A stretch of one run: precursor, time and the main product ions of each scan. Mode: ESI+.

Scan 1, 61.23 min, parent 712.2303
275.2446 : 14; 295.3334 : 24; 299.2737 : 18; 367.3625 : 30; 425.3878 : 17; 429.1727 : 41; 429.9925 : 52; 439.3102 : 29; 445.1088 : 19; 583.6951 : 18; 602.6224 : 12; 611.4888 : 22; 614.7180 : 18; 615.5956 : 12; 625.4060 : 16; 649.6891 : 22; 650.6293 : 30; 652.4188 : 16; 653.6655 : 17; 655.7339 : 18; 667.6316 : 19; 668.6766 : 27; 669.5087 : 29; 684.6289 : 13; 694.5582 : 27; 695.5649 : 100; 696.6887 : 41; 704.5474 : 20

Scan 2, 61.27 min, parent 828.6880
184.0727 : 100; 185.0760 : 11

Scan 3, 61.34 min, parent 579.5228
138.1116 : 7; 149.0964 : 8; 151.1559 : 10; 239.1523 : 30; 240.2072 : 38; 247.2057 : 16; 248.2234 : 18; 265.1706 : 56; 266.2727 : 100; 267.1659 : 36; 292.2473 : 8; 293.2764 : 35; 294.3655 : 17; 295.3068 : 40; 296.2891 : 9; 309.3597 : 56; 312.2841 : 8; 313.2482 : 15; 314.3133 : 7; 321.1923 : 10; 322.2296 : 18; 323.2700 : 11; 327.3303 : 13; 351.3374 : 20; 504.5358 : 17; 505.4903 : 14; 549.5674 : 14; 561.3689 : 63

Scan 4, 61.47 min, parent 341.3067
81.0756 : 12; 83.0832 : 11; 95.1050 : 23; 97.0483 : 26; 109.0672 : 20; 111.0700 : 13; 123.0541 : 14; 125.1339 : 4; 137.0993 : 12; 151.1735 : 5; 193.2135 : 4; 249.2537 : 18; 267.2560 : 49; 285.2593 : 100

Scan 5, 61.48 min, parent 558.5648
264.2683 : 56; 292.2996 : 100; 293.3028 : 7; 558.5605 : 23

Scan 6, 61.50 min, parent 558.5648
264.2454 : 62; 284.3043 : 5; 292.2725 : 100; 292.9476 : 5

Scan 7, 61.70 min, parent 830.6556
184.0409 : 39; 414.2622 : 21; 439.2961 : 9; 489.2859 : 19; 519.3300 : 16; 564.3529 : 8; 647.5062 : 6; 689.6830 : 16; 706.3636 : 5; 707.6978 : 24; 732.6760 : 10; 768.8909 : 13; 771.0739 : 9; 787.6127 : 100; 794.8584 : 14; 812.6995 : 13

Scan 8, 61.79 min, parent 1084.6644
449.2914 : 4; 1011.6029 : 25; 1067.0168 : 22; 1067.7740 : 100; 1068.7361 : 5

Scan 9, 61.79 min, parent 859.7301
104.9922 : 8; 110.0210 : 9; 120.9657 : 43; 124.9993 : 9; 184.0728 : 100; 185.0764 : 23; 186.0769 : 15; 207.9974 : 95; 209.0010 : 10; 674.5192 : 11

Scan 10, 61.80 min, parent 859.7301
208.0240 : 5; 375.2726 : 5; 415.3659 : 18; 416.4595 : 9; 466.3812 : 21; 467.4485 : 72; 500.4694 : 7; 506.4004 : 40; 507.3705 : 12; 507.9719 : 6; 575.2043 : 6; 622.6566 : 8; 652.6877 : 31; 673.6964 : 13; 674.6754 : 100; 675.8718 : 10; 680.9910 : 6; 692.9479 : 5; 698.5155 : 5; 757.8772 : 10; 761.7285 : 10; 762.5928 : 5; 772.4788 : 39; 795.8831 : 5; 802.2172 : 7; 811.6591 : 6; 841.9977 : 6; 842.7234 : 10

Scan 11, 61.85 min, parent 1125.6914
377.2998 : 6; 474.2997 : 4; 475.3335 : 19; 503.4408 : 6; 899.5381 : 27; 955.4968 : 100; 1011.6433 : 88; 1067.7231 : 38; 1107.9344 : 7

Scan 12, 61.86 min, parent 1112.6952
675.2016 : 6; 731.2656 : 17; 787.3295 : 56; 843.3901 : 100; 899.4525 : 58; 955.5181 : 19

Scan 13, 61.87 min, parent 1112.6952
899.4863 : 8; 955.5291 : 41; 1011.5635 : 100; 1012.3335 : 5; 1067.5902 : 76

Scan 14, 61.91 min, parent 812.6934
120.9655 : 13; 184.0727 : 64; 185.0765 : 8; 207.9973 : 100; 284.2923 : 6; 605.5489 : 26; 627.5330 : 8; 632.6310 : 24

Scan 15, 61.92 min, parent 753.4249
276.1160 : 8; 341.3591 : 10; 358.2405 : 11; 362.2767 : 12; 379.3476 : 16; 392.3582 : 19; 413.1970 : 5; 414.2380 : 54; 441.5214 : 35; 459.5106 : 6; 486.2635 : 17; 543.1820 : 17; 544.0549 : 8; 611.7865 : 15; 629.7781 : 18; 655.5321 : 45; 709.4576 : 100; 710.5845 : 5; 711.6293 : 19; 713.6467 : 10; 723.4535 : 21; 735.7288 : 57; 736.6158 : 43; 745.0465 : 40

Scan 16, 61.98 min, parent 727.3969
333.3857 : 19; 334.4042 : 8; 335.2787 : 11; 340.0264 : 12; 340.9818 : 7; 341.9794 : 19; 351.3290 : 73; 352.3346 : 43; 353.3191 : 50; 708.7982 : 5; 710.2684 : 100

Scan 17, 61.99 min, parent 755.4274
316.2053 : 11; 364.2890 : 29; 366.3714 : 9; 392.3742 : 24; 441.4141 : 10; 519.8364 : 10; 550.4264 : 10; 570.7227 : 10; 571.4417 : 10; 572.5961 : 15; 573.5546 : 13; 591.6864 : 10; 614.4338 : 100; 622.3330 : 17; 656.6909 : 16; 657.7729 : 25; 685.2024 : 13; 691.8550 : 19; 692.6719 : 14; 695.6505 : 77; 696.5212 : 40; 697.6504 : 100; 711.6982 : 38; 712.6890 : 9; 734.5929 : 15; 736.6558 : 88; 737.4133 : 34; 738.3998 : 21

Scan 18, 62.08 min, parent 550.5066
421.4114 : 5; 495.2888 : 100; 506.5186 : 10

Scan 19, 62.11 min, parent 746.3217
183.9894 : 74; 392.3263 : 4; 393.3451 : 6; 603.6111 : 7; 604.5681 : 17; 605.5746 : 100; 621.4780 : 5; 647.6118 : 8; 648.5796 : 7; 684.7539 : 4; 703.4865 : 25; 727.6462 : 15; 728.6740 : 11; 729.7406 : 7

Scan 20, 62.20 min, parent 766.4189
184.0085 : 10; 186.0438 : 7; 264.2317 : 23; 270.1216 : 8; 330.3914 : 10; 586.8085 : 42; 592.7955 : 7; 604.6802 : 51; 619.5195 : 13; 620.7972 : 38; 625.5681 : 84; 626.3824 : 7; 627.4646 : 11; 641.5839 : 16; 642.6786 : 26; 652.7201 : 10; 668.5638 : 100; 705.3695 : 10; 706.8384 : 14; 708.4615 : 8; 712.6172 : 11; 719.7450 : 7; 721.8424 : 11; 722.5245 : 7; 723.5325 : 59; 747.5981 : 12; 748.9049 : 8; 749.5803 : 19

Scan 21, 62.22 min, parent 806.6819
264.2469 : 38; 278.2426 : 4; 626.6483 : 100; 628.6761 : 11; 644.6562 : 39

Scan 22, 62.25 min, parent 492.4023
232.1951 : 22; 253.2726 : 28; 323.2615 : 8; 362.3753 : 17; 390.4066 : 35; 392.3189 : 18; 418.4098 : 49; 420.5031 : 100; 437.7480 : 26; 449.4260 : 62; 474.3745 : 22

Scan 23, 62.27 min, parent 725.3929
333.3094 : 21; 339.9673 : 20; 351.3214 : 100; 708.2153 : 60

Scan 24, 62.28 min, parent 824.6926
619.7263 : 5; 643.7649 : 6; 644.7531 : 20; 662.7323 : 12; 683.7028 : 7; 765.5883 : 100; 806.7729 : 22; 824.6896 : 86

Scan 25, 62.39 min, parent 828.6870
184.0470 : 63; 410.1995 : 18; 417.3820 : 31; 575.5072 : 79; 576.6103 : 52; 592.4924 : 43; 600.0237 : 39; 619.7148 : 37; 705.6166 : 20; 740.9786 : 32; 769.5929 : 100; 770.6067 : 84; 792.8618 : 48; 806.7080 : 55; 810.7649 : 76; 811.6649 : 38; 819.2657 : 52

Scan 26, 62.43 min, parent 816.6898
184.0371 : 16; 520.3052 : 4; 532.4578 : 5; 533.2725 : 12; 578.5918 : 11; 687.4185 : 11; 701.3645 : 7; 718.7218 : 11; 719.5605 : 10; 742.3372 : 6; 770.9885 : 12; 773.4977 : 4; 786.3748 : 5; 798.7595 : 15; 800.7240 : 20; 816.6847 : 100

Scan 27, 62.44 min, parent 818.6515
184.0118 : 100; 638.6584 : 6; 800.9062 : 7

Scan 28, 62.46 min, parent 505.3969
125.1028 : 15; 189.1963 : 52; 217.1552 : 16; 399.8519 : 6; 421.5154 : 12; 433.6617 : 9; 446.4322 : 28; 461.3408 : 33; 487.4507 : 100

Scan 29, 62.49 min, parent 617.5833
191.1595 : 8; 193.8454 : 7; 221.2174 : 7; 249.2310 : 6; 264.1547 : 60; 265.2222 : 25; 271.2686 : 5; 307.2726 : 100; 309.3420 : 30; 310.3333 : 19; 327.3171 : 16; 333.3137 : 78; 335.3317 : 4; 361.3798 : 7; 370.3011 : 7; 375.3152 : 7; 444.1053 : 17; 460.5154 : 10; 484.2969 : 12; 491.5848 : 4; 503.7697 : 4; 525.6011 : 9; 557.6836 : 16; 558.5054 : 18; 582.2719 : 7; 599.6090 : 98; 600.6008 : 47

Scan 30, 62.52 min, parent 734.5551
183.9565 : 100; 185.0003 : 23; 367.0217 : 7; 380.3550 : 5; 419.4708 : 5; 421.8468 : 7; 562.3435 : 4; 593.6674 : 10; 597.1871 : 6; 644.5785 : 4; 661.2554 : 5; 662.6664 : 14; 677.5900 : 5; 678.3577 : 7; 679.1210 : 6; 716.8719 : 10; 717.8480 : 5

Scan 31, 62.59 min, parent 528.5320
179.1106 : 100; 235.1667 : 26; 411.3986 : 28; 472.3278 : 30; 484.3318 : 29; 511.6687 : 14

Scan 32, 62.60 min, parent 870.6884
183.9708 : 100; 550.4850 : 4; 630.7373 : 6; 651.7303 : 4; 687.8875 : 6; 748.6211 : 4; 811.8021 : 11; 830.8120 : 5; 853.1290 : 6

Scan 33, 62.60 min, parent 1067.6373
417.2868 : 13; 787.3299 : 17; 843.3901 : 89; 899.4520 : 100; 955.5156 : 85; 1011.5770 : 14

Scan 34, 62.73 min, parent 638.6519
340.3179 : 24; 400.2585 : 9; 581.3305 : 23; 582.2859 : 100; 583.3614 : 14; 608.8315 : 15; 620.5544 : 18; 621.2317 : 37

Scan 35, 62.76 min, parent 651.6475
145.0833 : 4; 155.0377 : 6; 167.1266 : 5; 171.0965 : 5; 183.1114 : 8; 198.0565 : 4; 199.1018 : 4; 212.0170 : 5; 213.1864 : 5; 268.2073 : 7; 294.2622 : 5; 332.1432 : 4; 341.3349 : 23; 342.3369 : 23; 593.9536 : 6; 594.5887 : 100; 595.5360 : 5; 622.7781 : 9; 632.7965 : 6; 634.6501 : 73; 635.5880 : 8

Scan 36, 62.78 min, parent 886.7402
92.9690 : 5; 141.1281 : 6; 156.0632 : 5; 165.9765 : 6; 184.0733 : 7; 236.2523 : 5; 252.2681 : 16; 264.2680 : 100; 266.2856 : 5; 282.2746 : 6; 311.3113 : 6; 317.9365 : 5; 339.1746 : 5; 351.3137 : 5; 508.4951 : 6; 534.5894 : 6; 618.6143 : 11; 630.6154 : 44; 648.6279 : 9

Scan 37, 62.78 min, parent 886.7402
184.1250 : 6; 468.3306 : 10; 512.6627 : 4; 527.6759 : 7; 540.4359 : 4; 584.4022 : 6; 810.8132 : 7; 824.6969 : 5; 828.7617 : 5; 850.7450 : 81; 851.8800 : 10; 853.5170 : 9; 868.4905 : 13; 869.8125 : 17; 886.7339 : 100

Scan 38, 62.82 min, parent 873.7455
184.0727 : 100; 185.0764 : 28; 186.0770 : 18

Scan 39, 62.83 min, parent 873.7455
184.0474 : 100; 185.0335 : 40; 186.1180 : 59; 278.0081 : 10; 377.4112 : 12; 386.2440 : 20; 435.3863 : 23; 466.2797 : 25; 467.3716 : 28; 488.3466 : 10; 493.4002 : 18; 506.8625 : 86; 519.4613 : 10; 537.4084 : 16; 565.7236 : 9; 591.3928 : 41; 604.5197 : 13; 614.6906 : 15; 727.5327 : 22; 741.7169 : 17; 754.5778 : 10; 785.8585 : 10; 798.3636 : 17; 815.7887 : 23; 828.7478 : 26; 840.8700 : 16; 855.6486 : 28; 856.5795 : 27

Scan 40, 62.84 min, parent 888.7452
650.7268 : 10; 812.6361 : 100; 830.7323 : 11; 888.7537 : 7

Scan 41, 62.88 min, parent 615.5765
614.7975 : 14; 615.6353 : 100

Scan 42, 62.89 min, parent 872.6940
184.0330 : 100; 185.0811 : 17; 186.1079 : 8; 429.3795 : 11; 452.2668 : 4; 466.3760 : 35; 504.4913 : 6; 506.3351 : 16; 590.4060 : 8; 632.9434 : 8; 680.7461 : 6; 700.8928 : 4; 770.5487 : 4; 782.7260 : 7; 812.8813 : 8; 854.9781 : 22; 856.6301 : 5

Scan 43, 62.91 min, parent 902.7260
303.2297 : 28; 433.2588 : 72; 448.3860 : 24; 557.5637 : 36; 564.3998 : 14; 579.5457 : 32; 588.3948 : 63; 620.7067 : 55; 646.8955 : 42; 664.6497 : 75; 689.4563 : 100; 700.3035 : 47; 718.3768 : 18; 735.5900 : 23; 763.5011 : 72; 786.5355 : 12; 790.9071 : 48; 805.3529 : 35; 815.2584 : 36; 844.1388 : 43; 845.6367 : 86; 846.4169 : 33; 859.7512 : 28; 867.7292 : 30; 878.7399 : 21; 885.1309 : 49; 885.8386 : 70

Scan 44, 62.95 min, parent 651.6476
145.0814 : 4; 213.2047 : 4; 265.3015 : 6; 293.2994 : 5; 341.3463 : 24; 621.7160 : 10; 633.6550 : 100

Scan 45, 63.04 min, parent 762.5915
184.0179 : 100; 186.0102 : 6; 208.0229 : 7; 294.3138 : 32; 326.0710 : 7; 339.9561 : 13; 352.7829 : 11; 355.2854 : 7; 450.4591 : 17; 466.2304 : 11; 495.1805 : 7; 497.3394 : 11; 510.1038 : 37; 525.3398 : 9; 567.3802 : 26; 577.6002 : 40; 600.0475 : 20; 608.4559 : 7; 622.3219 : 7; 646.6255 : 8; 650.1255 : 24; 651.6795 : 22; 665.1385 : 7; 678.5198 : 19; 719.4568 : 14; 743.8835 : 20; 744.7148 : 7; 745.4574 : 9

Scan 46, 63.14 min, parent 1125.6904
321.9495 : 12; 419.5114 : 16; 423.4271 : 15; 473.4499 : 17; 475.3581 : 89; 487.4087 : 17; 499.3906 : 21; 514.5716 : 13; 549.5553 : 19; 573.4171 : 15; 628.5925 : 21; 632.5762 : 18; 640.4185 : 11; 772.3304 : 100; 788.0200 : 17; 797.6892 : 13; 803.5178 : 15; 813.6680 : 18; 840.3020 : 15; 911.8455 : 15; 940.6217 : 17; 981.9808 : 15; 1038.7032 : 21; 1064.0984 : 25; 1065.8352 : 15; 1067.8474 : 25; 1108.0090 : 53; 1109.0942 : 43

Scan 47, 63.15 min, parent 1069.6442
900.4550 : 10; 901.4605 : 16; 956.5191 : 27; 957.5207 : 100; 1013.5822 : 10

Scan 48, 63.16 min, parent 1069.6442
957.5750 : 12; 1012.9740 : 17; 1013.6772 : 100

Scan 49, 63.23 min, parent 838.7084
132.8237 : 4; 146.9808 : 21; 184.0726 : 100; 207.9977 : 18; 221.2142 : 4; 227.0996 : 4; 261.8857 : 4; 264.2706 : 6; 290.2835 : 56; 291.2865 : 50; 292.2893 : 18; 293.1183 : 6; 294.7184 : 5; 351.3165 : 5; 387.1127 : 5; 395.1656 : 5; 448.8777 : 5; 601.3766 : 5; 614.8798 : 5; 653.5453 : 8; 655.6180 : 71; 658.6276 : 9; 668.6458 : 5; 773.5571 : 7; 779.6137 : 15

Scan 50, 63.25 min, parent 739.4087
339.9425 : 20; 347.3236 : 28; 365.3178 : 100; 722.2302 : 48

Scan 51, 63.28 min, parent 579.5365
123.0437 : 14; 125.1060 : 5; 137.0562 : 16; 151.0728 : 10; 165.1623 : 8; 221.1886 : 10; 239.1672 : 100; 249.2662 : 16; 267.2085 : 86

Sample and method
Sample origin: Mus musculus
Instrument: LTQ Orbitrap Velos
Sample: material: brain cortex; treatment: West Nile virus E218A mutant; method: LC-MS/MS lipidomics, positive mode, C18 150 mm; strain: C57BL/6J; time: 2 days; extract: MPLEx chloroform/methanol, lipid phase
Dataset: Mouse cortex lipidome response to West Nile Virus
